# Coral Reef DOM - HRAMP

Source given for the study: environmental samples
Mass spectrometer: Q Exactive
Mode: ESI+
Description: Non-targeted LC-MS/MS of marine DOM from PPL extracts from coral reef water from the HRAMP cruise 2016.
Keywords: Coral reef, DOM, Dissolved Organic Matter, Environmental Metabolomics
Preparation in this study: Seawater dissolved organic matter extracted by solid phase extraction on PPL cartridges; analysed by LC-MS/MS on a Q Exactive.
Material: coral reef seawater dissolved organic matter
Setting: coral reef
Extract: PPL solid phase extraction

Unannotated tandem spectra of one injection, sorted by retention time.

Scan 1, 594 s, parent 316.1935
[88.0759 89],
[93.0700 57],
[95.0855 46],
[102.0913 65],
[106.0863 125],
[113.0420 22],
[127.0574 110],
[135.1168 119],
[149.0600 40],
[150.0635 20],
[157.1049 69],
[169.1046 999],
[186.1311 314],
[215.1103 962],
[232.1367 567],
[270.1883 132],
[298.3097 49],
[316.1960 67]

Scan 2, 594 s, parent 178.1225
[88.0217 13],
[91.0543 133],
[119.0492 417],
[178.1226 999]

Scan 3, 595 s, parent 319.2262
[81.0701 167],
[95.0854 344],
[105.0699 132],
[107.0854 286],
[109.1011 417],
[119.0852 298],
[121.1012 416],
[125.0600 109],
[135.0803 170],
[137.1324 91],
[143.0851 103],
[145.1013 107],
[157.1015 109],
[159.1167 132],
[161.0966 101],
[163.1122 95],
[173.1333 163],
[175.1484 107],
[185.1318 96],
[187.1478 105],
[189.0906 143],
[203.1416 97],
[217.1589 395],
[227.1440 114],
[245.1541 999],
[301.1808 99],
[301.2148 415],
[319.2258 998]

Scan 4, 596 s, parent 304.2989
[91.0542 420],
[212.2372 257],
[304.2993 999]

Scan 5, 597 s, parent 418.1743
[180.0995 252],
[194.1149 223],
[288.9070 44],
[336.2509 999],
[418.1771 183]

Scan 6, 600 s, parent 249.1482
[81.0336 21],
[105.0700 37],
[109.0648 23],
[119.0853 59],
[124.0868 24],
[131.0855 20],
[133.1011 66],
[136.0885 31],
[147.0803 28],
[147.1166 53],
[149.0961 50],
[157.1014 34],
[160.0884 25],
[161.0960 50],
[171.1166 39],
[175.1117 999],
[189.1273 430],
[217.1226 84],
[249.1484 798]

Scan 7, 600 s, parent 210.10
[150.0663 140],
[151.0388 74],
[151.0697 24],
[154.0418 999],
[168.0769 499],
[192.1011 147]

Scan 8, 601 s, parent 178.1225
[88.0217 10],
[91.0543 114],
[119.0492 426],
[178.1226 999]

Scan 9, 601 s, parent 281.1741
[81.0701 161],
[83.0857 112],
[93.0700 51],
[95.0855 155],
[97.1013 89],
[105.0699 60],
[107.0855 54],
[109.1011 94],
[113.0597 118],
[119.0857 89],
[121.1011 53],
[123.1167 51],
[133.1010 127],
[145.0860 170],
[147.1166 121],
[149.0959 39],
[161.1329 72],
[165.0909 77],
[171.1166 44],
[175.1118 896],
[189.1272 148],
[207.1381 294],
[217.1221 74],
[219.1743 63],
[245.2260 43],
[246.2297 45],
[249.1484 999],
[264.2401 43]

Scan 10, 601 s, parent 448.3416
[107.0855 35],
[112.1121 999],
[142.1229 31],
[191.1435 24],
[266.2110 27],
[412.3217 109],
[430.3319 498],
[448.3423 963]

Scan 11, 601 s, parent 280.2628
[81.0700 854],
[83.0856 435],
[91.0542 148],
[93.0699 253],
[95.0855 999],
[97.0646 131],
[97.1013 384],
[100.0753 158],
[105.0698 146],
[107.0855 262],
[109.1011 640],
[114.0914 177],
[119.0852 241],
[121.1011 295],
[123.1169 307],
[133.1011 383],
[135.1167 198],
[147.1168 283],
[149.1322 174],
[151.1483 141],
[161.1327 258],
[163.1479 142],
[165.1641 135],
[175.1482 152],
[179.1792 142],
[245.2262 692],
[263.2369 679],
[280.2620 594]

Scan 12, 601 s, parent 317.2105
[81.0702 509],
[83.0857 466],
[95.0856 581],
[97.1012 283],
[107.0854 255],
[109.0650 100],
[109.1013 434],
[111.1169 212],
[119.0856 290],
[121.1012 248],
[123.1165 226],
[125.0597 313],
[133.1012 271],
[135.1168 115],
[137.0960 115],
[145.1010 87],
[147.1171 117],
[149.1327 102],
[155.1425 115],
[157.1008 80],
[161.1325 333],
[163.1475 90],
[215.1427 87],
[245.2266 203],
[263.2360 113],
[271.2054 243],
[299.1999 247],
[317.2098 999]

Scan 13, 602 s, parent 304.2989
[91.0543 414],
[212.2373 250],
[304.2993 999]

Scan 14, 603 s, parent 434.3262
[93.0699 30],
[112.1121 999],
[164.1435 24],
[177.1274 32],
[398.3076 48],
[416.3163 307],
[434.3267 845]

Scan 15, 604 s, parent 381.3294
[95.0851 6],
[109.1012 6],
[113.0164 8],
[129.0477 132],
[131.0268 22],
[145.0427 192],
[145.1016 5],
[157.1024 5],
[313.1235 10],
[347.2888 35],
[363.3188 69],
[365.2977 37],
[381.3297 999]

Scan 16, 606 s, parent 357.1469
[81.0701 21],
[95.0857 21],
[220.9341 23],
[296.2940 999],
[339.2272 65]

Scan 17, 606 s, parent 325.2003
[81.0699 44],
[83.0856 27],
[95.0856 77],
[107.0851 25],
[109.1012 24],
[111.0442 22],
[111.0810 22],
[121.1012 30],
[137.0956 26],
[153.0548 83],
[168.0300 26],
[191.1066 97],
[209.1173 914],
[236.2816 25],
[237.1120 999],
[251.2335 21],
[269.1379 220],
[293.1734 141],
[307.2229 24],
[310.1321 22],
[325.1999 99]

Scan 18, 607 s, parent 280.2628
[79.0544 138],
[81.0700 999],
[83.0856 569],
[91.0541 197],
[93.0699 234],
[95.0856 963],
[97.0648 160],
[97.1012 375],
[105.0699 230],
[107.0854 268],
[109.1011 659],
[114.0913 171],
[119.0853 195],
[121.1012 434],
[123.1168 378],
[133.1013 313],
[135.1169 274],
[147.1168 251],
[149.1324 181],
[161.1331 272],
[163.1480 160],
[165.1636 88],
[175.1481 184],
[179.1792 140],
[196.0600 219],
[245.2265 787],
[263.2372 762],
[280.2625 540]

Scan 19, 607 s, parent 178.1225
[88.0216 11],
[91.0543 120],
[119.0492 422],
[178.1226 999]

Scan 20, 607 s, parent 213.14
[88.0757 82],
[107.0858 12],
[113.0166 11],
[129.0478 179],
[131.0274 47],
[145.0428 248],
[147.0218 12],
[179.0996 56],
[195.1311 186],
[197.1100 68],
[213.1418 999]

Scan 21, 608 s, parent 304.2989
[91.0542 399],
[212.2372 241],
[304.2992 999]

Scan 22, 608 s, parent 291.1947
[85.1014 104],
[89.0598 127],
[95.0856 20],
[133.1010 21],
[151.0964 72],
[231.1381 61],
[233.1541 32],
[249.1848 999],
[291.1943 615]

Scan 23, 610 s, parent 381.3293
[113.0165 17],
[129.0478 150],
[131.0267 22],
[145.0428 166],
[147.0218 6],
[347.2868 24],
[363.3192 74],
[365.2983 39],
[381.3297 999]

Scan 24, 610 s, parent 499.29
[90.9767 142],
[109.1014 8],
[158.9640 107],
[209.1137 7],
[225.1104 7],
[226.9517 112],
[243.7859 7],
[281.1362 7],
[311.2222 6],
[371.2208 10],
[397.7654 6],
[487.1993 7],
[499.2873 999]

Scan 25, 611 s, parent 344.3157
[88.0758 999],
[89.0594 24],
[93.0697 21],
[95.0858 22],
[106.0863 223],
[283.2627 482],
[342.0899 23],
[344.3155 492]

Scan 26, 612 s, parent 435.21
[76.0731 45],
[95.0852 43],
[115.0753 274],
[146.9816 287],
[174.0257 41],
[203.0439 54],
[238.7394 41],
[321.1435 999],
[337.1614 165]

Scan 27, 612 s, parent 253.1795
[75.0443 31],
[81.0701 32],
[93.0699 31],
[95.0854 57],
[105.0701 55],
[107.0857 23],
[109.0648 63],
[109.1011 33],
[119.0857 117],
[121.0650 20],
[133.1011 28],
[135.0797 20],
[137.0959 52],
[139.0759 20],
[150.0674 21],
[161.1325 80],
[165.0911 979],
[165.1269 55],
[179.1075 92],
[184.8887 135],
[189.1272 55],
[193.1218 63],
[197.1170 205],
[207.1380 203],
[208.1458 355],
[221.1541 165],
[235.2060 22],
[253.1796 999]

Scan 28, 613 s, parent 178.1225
[88.0217 17],
[91.0542 130],
[119.0492 446],
[178.1226 999]

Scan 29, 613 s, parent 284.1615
[85.1013 42],
[242.2843 103],
[243.1355 999],
[243.2875 736]

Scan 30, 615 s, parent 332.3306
[91.0542 108],
[117.0700 21],
[119.0855 999],
[136.1120 24],
[149.0598 57],
[212.2372 154],
[214.2524 29],
[240.2684 46],
[332.3314 714]

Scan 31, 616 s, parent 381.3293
[113.0166 15],
[129.0478 143],
[131.0269 22],
[145.0428 165],
[347.2883 17],
[363.3198 73],
[365.2985 35],
[381.3297 999]

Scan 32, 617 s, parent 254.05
[119.0730 45],
[175.1354 45],
[197.9912 999],
[254.0536 458]

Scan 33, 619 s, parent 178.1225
[88.0217 12],
[91.0542 122],
[119.0491 416],
[178.1225 999]

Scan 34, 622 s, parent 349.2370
[81.0698 70],
[93.0699 73],
[95.0852 63],
[107.0856 161],
[109.1012 51],
[119.0856 51],
[121.1011 58],
[131.0854 61],
[143.0860 50],
[145.1016 66],
[161.1327 77],
[169.1012 71],
[183.1167 63],
[187.1115 172],
[197.1327 52],
[201.1277 76],
[215.1789 51],
[239.1796 77],
[253.1942 50],
[257.1897 999],
[271.2060 150],
[275.2002 87],
[281.1886 49],
[289.2165 88],
[299.2000 411],
[317.2110 166],
[331.2249 171],
[349.2339 515]

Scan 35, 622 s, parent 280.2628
[79.0541 81],
[81.0700 926],
[83.0857 484],
[86.0601 72],
[90.9766 224],
[91.0543 83],
[93.0700 221],
[95.0856 999],
[97.1010 432],
[105.0696 94],
[107.0854 275],
[109.1012 739],
[114.0913 92],
[119.0854 242],
[121.1010 316],
[123.1167 300],
[133.1008 380],
[135.1167 201],
[137.0961 78],
[137.1325 210],
[147.1171 352],
[149.1324 184],
[161.1322 230],
[175.1480 68],
[221.2256 94],
[245.2259 685],
[263.2368 648],
[280.2618 446]

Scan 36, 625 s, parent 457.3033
[80.0253 41],
[83.0860 50],
[184.8889 999],
[199.0729 66],
[252.8757 647],
[320.8621 191],
[399.2489 78]

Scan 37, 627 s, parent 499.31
[90.9767 356],
[101.0710 999],
[158.9641 278],
[226.9516 380],
[371.1619 40]

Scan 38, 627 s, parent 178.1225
[88.0214 14],
[91.0543 127],
[119.0492 426],
[178.1225 999]

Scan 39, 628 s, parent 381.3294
[113.0169 13],
[129.0479 144],
[131.0272 25],
[145.0428 161],
[147.0217 8],
[184.8891 6],
[264.2412 7],
[345.2730 7],
[347.2887 26],
[363.3193 74],
[365.2983 38],
[381.3298 999]

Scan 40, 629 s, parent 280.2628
[81.0700 923],
[83.0857 585],
[91.0541 152],
[93.0699 234],
[95.0856 999],
[97.1013 390],
[100.0757 154],
[105.0697 170],
[107.0854 209],
[109.1012 586],
[114.0913 160],
[119.0856 254],
[121.1011 305],
[123.1168 342],
[128.1069 113],
[133.1011 374],
[135.1166 240],
[137.1324 144],
[147.1169 281],
[149.1326 202],
[161.1327 211],
[163.1483 158],
[165.1637 145],
[175.1480 161],
[179.1794 144],
[245.2262 688],
[263.2366 644],
[280.2631 439]

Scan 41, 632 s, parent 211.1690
[79.0544 98],
[81.0700 661],
[83.0493 69],
[83.0856 144],
[85.0650 100],
[91.0543 151],
[93.0699 168],
[95.0494 30],
[95.0855 999],
[97.0648 72],
[97.1012 68],
[99.0805 31],
[105.0699 226],
[107.0855 116],
[109.0648 98],
[109.1012 122],
[111.0804 114],
[119.0855 424],
[121.1012 160],
[123.0805 112],
[133.1012 291],
[135.1168 238],
[137.0962 51],
[137.1325 254],
[141.0908 29],
[151.1484 32],
[161.1326 816],
[179.1431 366]

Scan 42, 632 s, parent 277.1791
[93.0701 14],
[95.0856 13],
[97.0647 30],
[105.0699 32],
[107.0856 15],
[109.0649 14],
[119.0854 44],
[133.1012 42],
[135.0808 45],
[143.0857 15],
[147.0804 60],
[161.0961 360],
[161.1326 13],
[175.1119 37],
[175.1481 14],
[177.1272 15],
[179.1067 63],
[185.1324 30],
[189.0904 14],
[199.1484 28],
[203.1431 664],
[217.1588 137],
[221.1175 294],
[235.1685 47],
[245.1527 65],
[277.1795 999]

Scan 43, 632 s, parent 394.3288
[78.0272 32],
[89.0598 57],
[97.8643 32],
[195.1216 48],
[198.7963 36],
[304.2611 66],
[353.2088 144],
[394.3298 999]

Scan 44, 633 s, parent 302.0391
[119.0730 103],
[175.1356 82],
[245.9773 999],
[302.0393 365]

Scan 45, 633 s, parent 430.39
[90.9767 228],
[158.9642 161],
[226.9516 179],
[311.2937 999],
[430.3886 287]

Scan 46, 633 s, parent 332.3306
[91.0543 399],
[119.0857 61],
[149.0599 49],
[240.2687 229],
[332.3310 999]

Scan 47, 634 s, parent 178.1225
[88.0217 12],
[91.0543 133],
[119.0492 413],
[178.1226 999]

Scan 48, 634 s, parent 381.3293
[113.0165 13],
[129.0478 150],
[131.0272 28],
[145.0428 168],
[147.0216 8],
[345.2718 6],
[347.2878 30],
[363.3195 68],
[365.2982 37],
[381.3297 999]

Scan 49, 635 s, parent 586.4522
[85.1014 179],
[87.0443 68],
[89.0598 999],
[97.1012 36],
[117.0907 57],
[133.0859 611],
[155.1796 39],
[177.1120 191],
[221.1391 40],
[243.2319 47],
[287.2572 55],
[415.2528 63],
[447.3479 38],
[569.4257 95],
[586.4522 27]

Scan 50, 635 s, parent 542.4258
[85.1013 187],
[87.0441 48],
[89.0598 999],
[97.1011 31],
[99.1170 25],
[117.0911 44],
[133.0860 542],
[155.1795 31],
[177.1121 184],
[221.1385 43],
[243.2322 43],
[283.1750 23],
[287.2580 34],
[327.2015 21],
[371.2273 91],
[447.3463 33],
[525.4002 95]

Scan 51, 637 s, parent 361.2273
[91.0543 34],
[97.1012 26],
[119.0857 26],
[160.1122 652],
[188.1070 999],
[331.1812 41],
[346.1997 108],
[361.2294 582]
